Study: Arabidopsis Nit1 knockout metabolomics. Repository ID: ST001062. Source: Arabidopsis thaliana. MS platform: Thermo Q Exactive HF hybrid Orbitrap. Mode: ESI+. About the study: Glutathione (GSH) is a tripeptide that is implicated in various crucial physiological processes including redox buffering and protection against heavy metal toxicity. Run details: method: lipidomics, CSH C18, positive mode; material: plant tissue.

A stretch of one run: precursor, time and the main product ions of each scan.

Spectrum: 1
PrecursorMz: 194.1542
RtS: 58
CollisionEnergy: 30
masses: [194.1541,135.0441,104.0708,98.0604,129.0729]
heights: [100,5,2,2,1]

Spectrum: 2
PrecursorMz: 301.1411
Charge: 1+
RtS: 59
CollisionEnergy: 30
masses: [301.1434,106.0651,218.0110,94.8865,292.1818,162.0453]
heights: [100,2,1,1,1,1]

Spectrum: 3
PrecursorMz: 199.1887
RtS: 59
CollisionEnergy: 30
masses: [199.1889,74.0964,84.9596,100.0754]
heights: [100,1,1,1]

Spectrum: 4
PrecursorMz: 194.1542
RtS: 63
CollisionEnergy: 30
masses: [194.1540,135.0440,104.0710,98.0599,129.0729]
heights: [100,3,2,1,1]

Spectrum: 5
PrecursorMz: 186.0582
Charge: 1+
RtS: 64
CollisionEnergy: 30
masses: [186.0582,106.0653,168.0476,93.0574,84.9598]
heights: [100,6,2,1,1]

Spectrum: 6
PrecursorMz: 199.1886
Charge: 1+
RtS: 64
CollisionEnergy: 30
masses: [199.1889,84.9599,74.0965]
heights: [100,2,2]

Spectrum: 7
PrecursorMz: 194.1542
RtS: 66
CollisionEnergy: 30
masses: [194.1541,135.0441,104.0707,98.0600,129.0731]
heights: [100,4,2,1,1]

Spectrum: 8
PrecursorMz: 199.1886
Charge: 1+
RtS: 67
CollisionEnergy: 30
masses: [199.1888,74.0965,84.9597]
heights: [100,2,2]

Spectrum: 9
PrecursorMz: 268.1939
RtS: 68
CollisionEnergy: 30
masses: [211.1232,268.1932,253.1703,184.0958]
heights: [100,84,14,3]

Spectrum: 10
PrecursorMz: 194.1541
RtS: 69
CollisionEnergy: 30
masses: [194.1541,135.0442,104.0707,98.0601,129.0727]
heights: [100,5,2,1,1]

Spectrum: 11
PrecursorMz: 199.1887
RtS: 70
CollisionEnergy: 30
masses: [199.1889,74.0966,84.9598,100.0758]
heights: [100,2,1,1]

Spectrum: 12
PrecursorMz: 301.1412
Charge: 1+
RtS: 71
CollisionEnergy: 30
masses: [301.1421,301.2056]
heights: [100,1]

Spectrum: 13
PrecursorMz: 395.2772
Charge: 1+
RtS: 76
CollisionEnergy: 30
masses: [395.2773]
heights: [100]

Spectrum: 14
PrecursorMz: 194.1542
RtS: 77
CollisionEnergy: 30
masses: [194.1541,135.0443,104.0707,98.0601,129.0728]
heights: [100,4,2,1,1]

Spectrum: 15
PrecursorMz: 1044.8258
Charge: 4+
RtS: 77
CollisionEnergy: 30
masses: [120.0809,866.3718,70.0653,211.1442,72.0810,183.1494,86.0965,923.5436,360.1226,1230.2086,1384.7949,923.8727,867.3749,1230.6992,1385.2950,1145.1591,1095.6234,270.1816,169.0973,367.2338,310.2129,924.2060,342.1122,1022.0856,480.3183,507.1904,1145.6741,1229.7217,1384.3286,753.2875,167.0820,185.0925,280.1655,298.1759,544.3115,445.2465]
heights: [100,97,93,80,77,77,76,63,61,60,54,51,41,41,40,40,39,36,36,34,33,31,29,28,27,26,25,25,24,23,23,23,23,23,23,22]

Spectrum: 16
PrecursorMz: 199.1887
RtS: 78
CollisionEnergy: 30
masses: [199.1889,74.0964]
heights: [100,2]

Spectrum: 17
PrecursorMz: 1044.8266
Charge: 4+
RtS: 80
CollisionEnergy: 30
masses: [866.3725,120.0810,923.5436,70.0653,1230.2041,211.1442,86.0965,923.8746,360.1221,1384.7992,183.1494,72.0809,923.2139,1229.7125,1385.2961,1230.7025,867.3751,1095.6195,1145.1537,1095.1251,367.2345,270.1811,310.2128,1384.2961,342.1123,169.0971,1144.6643,924.2020,1022.0868,507.1907,544.3136,1021.5831,480.3183,753.2878,1104.9719,1096.1157]
heights: [100,80,76,75,72,64,63,57,54,53,52,51,48,46,44,41,40,39,34,33,33,32,32,30,25,24,24,24,23,23,21,21,21,20,20,19]

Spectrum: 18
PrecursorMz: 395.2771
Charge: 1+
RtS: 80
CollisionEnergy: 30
masses: [395.2772,80.9477]
heights: [100,1]

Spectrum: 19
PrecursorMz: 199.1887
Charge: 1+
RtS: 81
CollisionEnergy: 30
masses: [199.1889,74.0965,84.9597,100.0757]
heights: [100,2,1,1]

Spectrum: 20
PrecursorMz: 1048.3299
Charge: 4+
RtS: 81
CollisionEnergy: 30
masses: [880.3885,120.0810,1230.2085,70.0653,211.1441,923.5444,190.0534,86.0965,1384.8091,72.0809,183.1493,923.8723,1385.3074,1229.7084,1230.7101,1095.6172,374.1386,923.2150,881.3860,270.1812,1145.1622,1384.3229,310.2135,367.2340,185.0927,1144.6619,169.0979,480.3181,1095.1174,521.2076,924.2077,1096.1219,1021.5884,579.3883,862.3779,298.1758]
heights: [100,94,94,89,84,82,82,80,78,67,66,59,57,55,53,52,47,46,44,43,42,42,39,37,35,35,33,33,32,29,27,27,26,24,24,23]

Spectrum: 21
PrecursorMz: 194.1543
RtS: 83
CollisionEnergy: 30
masses: [194.1541,135.0443,104.0708,98.0604,129.0735]
heights: [100,4,2,2,1]

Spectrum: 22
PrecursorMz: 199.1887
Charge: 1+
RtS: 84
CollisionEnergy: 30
masses: [199.1889,74.0965,84.9599]
heights: [100,1,1]

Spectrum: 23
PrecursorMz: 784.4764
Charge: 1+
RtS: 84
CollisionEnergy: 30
masses: [184.0736,784.4772,86.0965,125.0002]
heights: [100,14,8,4]

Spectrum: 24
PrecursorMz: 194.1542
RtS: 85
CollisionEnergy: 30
masses: [194.1541,135.0442,104.0709,98.0603,129.0730]
heights: [100,5,2,2,1]

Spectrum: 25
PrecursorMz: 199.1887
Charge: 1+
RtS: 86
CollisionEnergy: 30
masses: [199.1889,74.0964,84.9598,100.0755]
heights: [100,2,1,1]

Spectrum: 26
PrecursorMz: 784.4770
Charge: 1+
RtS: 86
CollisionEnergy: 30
masses: [184.0736,784.4764,86.0965,125.0000]
heights: [100,16,8,3]

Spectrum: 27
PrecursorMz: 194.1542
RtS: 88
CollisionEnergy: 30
masses: [194.1542,135.0443,104.0705,98.0602,129.0731]
heights: [100,4,2,1,1]

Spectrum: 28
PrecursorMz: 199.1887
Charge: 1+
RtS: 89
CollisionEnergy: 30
masses: [199.1890,74.0967,115.0754]
heights: [100,1,1]

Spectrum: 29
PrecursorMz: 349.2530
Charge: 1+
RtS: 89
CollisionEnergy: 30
masses: [121.1014,349.2536,119.0857,131.0857,145.1016,133.1012,107.0855,109.1013,93.0699,105.0701,95.0857,157.1018,187.1488,173.1327,81.0700,159.1171,161.0964,147.1170,209.1327,143.0854,171.1166,135.1170,97.0650,183.1167,175.1483,149.0963,169.1011,135.0802,217.1932,197.1335,91.0545,79.0543,185.1328,147.0805,199.1488,95.0490]
heights: [100,89,75,63,60,59,58,52,51,50,45,45,39,34,34,33,33,28,24,24,23,22,20,18,18,18,18,12,11,11,10,10,10,10,9,9]

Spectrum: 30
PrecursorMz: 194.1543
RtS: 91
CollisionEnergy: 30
masses: [194.1541,135.0442,104.0708,98.0603,129.0729]
heights: [100,4,2,2,1]

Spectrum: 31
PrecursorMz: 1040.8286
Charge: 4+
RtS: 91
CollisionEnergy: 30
masses: [120.0810,70.0653,344.1280,850.3768,211.1444,86.0965,72.0809,1230.2061,183.1495,923.5458,923.8766,1384.7970,326.1170,1385.2988,270.1818,1095.6208,367.2347,1229.7169,1230.7040,491.1957,737.2889,169.0975,851.3776,1145.1558,362.1381,310.2127,1095.1206,544.3148,74.0602,1104.6400,445.2457,1022.0880,185.0922,167.0814,923.2184,1384.2985]
heights: [100,94,93,84,76,75,72,65,63,59,58,51,48,46,42,41,41,39,39,39,37,36,35,35,34,33,31,30,30,29,28,28,28,26,25,24]

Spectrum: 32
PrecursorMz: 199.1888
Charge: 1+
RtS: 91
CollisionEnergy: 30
masses: [199.1889,74.0965,100.0758]
heights: [100,2,1]

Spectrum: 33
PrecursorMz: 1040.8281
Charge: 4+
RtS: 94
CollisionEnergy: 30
masses: [850.3768,70.0653,120.0809,344.1275,1230.2079,923.5443,211.1444,86.0965,72.0809,1384.7990,923.8746,183.1494,1230.7048,1229.7104,1385.2999,1095.6190,737.2882,326.1171,1145.1558,1095.1218,491.1971,1104.6387,851.3799,923.2146,310.2129,367.2339,1022.0867,1104.9714,270.1817,169.0974,1144.6599,544.3138,1384.2997,362.1384,1096.1194,480.3177]
heights: [100,93,91,86,78,77,75,71,71,66,65,61,54,54,54,53,46,45,43,43,42,41,41,41,38,37,37,37,37,36,34,33,31,31,29,28]

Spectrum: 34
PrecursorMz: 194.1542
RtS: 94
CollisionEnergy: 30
masses: [194.1541,135.0441,104.0708,98.0601,129.0725]
heights: [100,4,2,2,1]

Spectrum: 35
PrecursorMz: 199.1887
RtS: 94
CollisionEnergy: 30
masses: [199.1889,74.0965,111.1168]
heights: [100,2,1]

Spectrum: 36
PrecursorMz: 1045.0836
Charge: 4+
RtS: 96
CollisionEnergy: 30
masses: [120.0810,70.0653,211.1443,864.3917,72.0809,86.0965,923.8762,1230.2087,183.1494,358.1434,923.5458,1384.8127,1230.7067,1385.2966,865.3929,1095.6215,270.1823,1145.1576,924.2062,310.2129,367.2346,340.1327,751.3049,1231.2079,169.0978,1096.1083,505.2125,1229.7189,1104.9712,298.1773,185.0923,480.3185,1385.7931,280.1663,257.0961,167.0813]
heights: [100,91,88,83,81,72,70,67,65,63,60,58,53,50,49,48,44,42,38,38,37,36,35,33,33,32,32,32,30,28,27,27,27,27,26,26]

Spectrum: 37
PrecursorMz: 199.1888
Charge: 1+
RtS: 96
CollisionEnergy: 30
masses: [199.1889,74.0967]
heights: [100,2]

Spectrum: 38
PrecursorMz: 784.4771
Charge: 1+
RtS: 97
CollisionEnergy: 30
masses: [304.2639,277.1801,383.2438,137.0599,351.2166]
heights: [100,8,6,4,4]

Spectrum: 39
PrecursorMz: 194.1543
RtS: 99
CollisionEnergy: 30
masses: [194.1541,135.0441,104.0706,98.0601,129.0730]
heights: [100,5,2,1,1]

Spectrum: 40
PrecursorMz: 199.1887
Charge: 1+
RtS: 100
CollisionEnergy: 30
masses: [199.1889,74.0967]
heights: [100,2]
